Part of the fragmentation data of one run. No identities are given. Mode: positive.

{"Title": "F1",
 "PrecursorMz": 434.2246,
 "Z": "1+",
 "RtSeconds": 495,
 "mz": [54.897, 67.000, 84.873, 96.928, 113.000, 144.842, 169.026, 184.074, 329.179, 347.191, 388.192],
 "int": [6, 6, 6, 6, 46, 7, 100, 10, 14, 12, 46]}

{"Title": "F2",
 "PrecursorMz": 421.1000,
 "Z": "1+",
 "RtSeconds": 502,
 "mz": [56.917, 65.081, 98.984, 123.044, 140.984, 147.979, 155.011, 169.027, 174.991, 183.042, 185.011, 189.005, 195.068, 203.021, 237.023, 298.950, 337.168, 339.184, 357.195, 389.306],
 "int": [5, 5, 35, 51, 7, 6, 86, 24, 14, 100, 27, 53, 8, 36, 7, 8, 10, 60, 7, 15]}

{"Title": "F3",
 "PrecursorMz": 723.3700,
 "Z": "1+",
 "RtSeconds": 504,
 "mz": [84.025, 86.097, 104.107, 174.990, 184.074, 185.011, 185.077, 189.006, 195.068, 203.021, 296.813, 337.360, 339.185, 346.806, 651.898, 714.577],
 "int": [2, 5, 2, 11, 100, 5, 18, 18, 3, 4, 3, 3, 5, 3, 3, 3]}

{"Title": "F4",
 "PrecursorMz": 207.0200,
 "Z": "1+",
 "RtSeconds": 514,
 "mz": [84.946, 102.956, 113.964, 115.964, 116.972, 133.975, 138.980, 142.975, 156.991, 165.991, 184.002],
 "int": [1, 1, 1, 100, 6, 38, 1, 2, 7, 7, 12]}

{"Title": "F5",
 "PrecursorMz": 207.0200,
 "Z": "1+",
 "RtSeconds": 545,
 "mz": [74.938, 84.946, 102.956, 113.964, 115.964, 116.972, 131.975, 133.975, 138.980, 142.975, 156.991, 165.991, 184.002, 207.018],
 "int": [1, 1, 1, 2, 100, 6, 1, 38, 1, 1, 7, 6, 11, 1]}

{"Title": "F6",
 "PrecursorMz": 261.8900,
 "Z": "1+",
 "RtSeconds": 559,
 "mz": [58.066, 62.959, 177.922, 234.080, 234.761],
 "int": [66, 55, 63, 100, 67]}

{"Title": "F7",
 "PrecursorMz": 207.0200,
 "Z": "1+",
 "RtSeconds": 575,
 "mz": [102.957, 113.964, 115.964, 116.972, 133.975, 138.980, 142.975, 148.087, 156.991, 165.114, 165.991, 184.002, 207.018],
 "int": [1, 1, 100, 5, 40, 1, 1, 1, 6, 2, 7, 12, 1]}

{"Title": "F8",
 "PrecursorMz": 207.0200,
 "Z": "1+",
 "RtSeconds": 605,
 "mz": [74.938, 115.964, 116.972, 133.975, 138.979, 148.087, 156.991, 165.114, 165.992, 166.097, 184.002],
 "int": [1, 100, 5, 49, 2, 1, 9, 6, 10, 2, 15]}

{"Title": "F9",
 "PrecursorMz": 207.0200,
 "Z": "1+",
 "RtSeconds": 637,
 "mz": [115.964, 116.972, 133.975, 156.991, 165.114, 165.991, 184.002],
 "int": [100, 6, 43, 7, 2, 6, 17]}

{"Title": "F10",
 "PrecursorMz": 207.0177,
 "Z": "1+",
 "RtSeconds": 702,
 "mz": [102.957, 115.964, 116.972, 124.087, 133.975, 138.981, 142.975, 148.087, 156.991, 165.114, 165.991, 166.098, 184.002],
 "int": [1, 100, 6, 3, 40, 1, 1, 2, 7, 6, 6, 1, 10]}

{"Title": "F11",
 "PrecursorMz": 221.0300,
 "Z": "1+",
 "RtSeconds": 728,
 "mz": [58.066, 84.960, 154.029, 156.970, 174.985, 192.911, 198.019, 198.928, 199.021],
 "int": [1, 2, 11, 5, 5, 2, 100, 4, 1]}

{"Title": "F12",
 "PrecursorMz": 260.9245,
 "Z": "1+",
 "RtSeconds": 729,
 "mz": [57.935, 84.960, 113.964, 141.959, 163.909, 171.201, 179.903, 181.918, 197.891, 197.914, 199.891, 207.898, 208.883, 209.884, 217.902, 219.899, 225.909, 226.894, 231.899, 232.899, 236.879, 237.909, 241.884, 249.908, 254.888, 255.882, 255.920, 260.926],
 "int": [3, 27, 3, 3, 2, 2, 4, 3, 3, 2, 3, 4, 22, 3, 2, 8, 3, 23, 6, 2, 16, 100, 4, 2, 11, 8, 17, 2]}

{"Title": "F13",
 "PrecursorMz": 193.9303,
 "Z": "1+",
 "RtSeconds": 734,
 "mz": [58.066, 72.938, 82.933, 107.050, 107.960, 111.969, 113.964, 129.979, 131.975, 135.044, 141.971, 142.978, 147.957, 148.977, 168.967, 170.914, 170.974, 170.986, 171.038, 175.149, 188.925, 193.931],
 "int": [29, 2, 4, 4, 7, 24, 9, 15, 3, 100, 11, 10, 2, 8, 2, 21, 18, 3, 3, 2, 68, 40]}

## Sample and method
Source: Mus musculus
MS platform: Q Exactive
Sample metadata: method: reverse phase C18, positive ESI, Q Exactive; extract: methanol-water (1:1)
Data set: ABX 3D Mouse Plates 1-16
Accession: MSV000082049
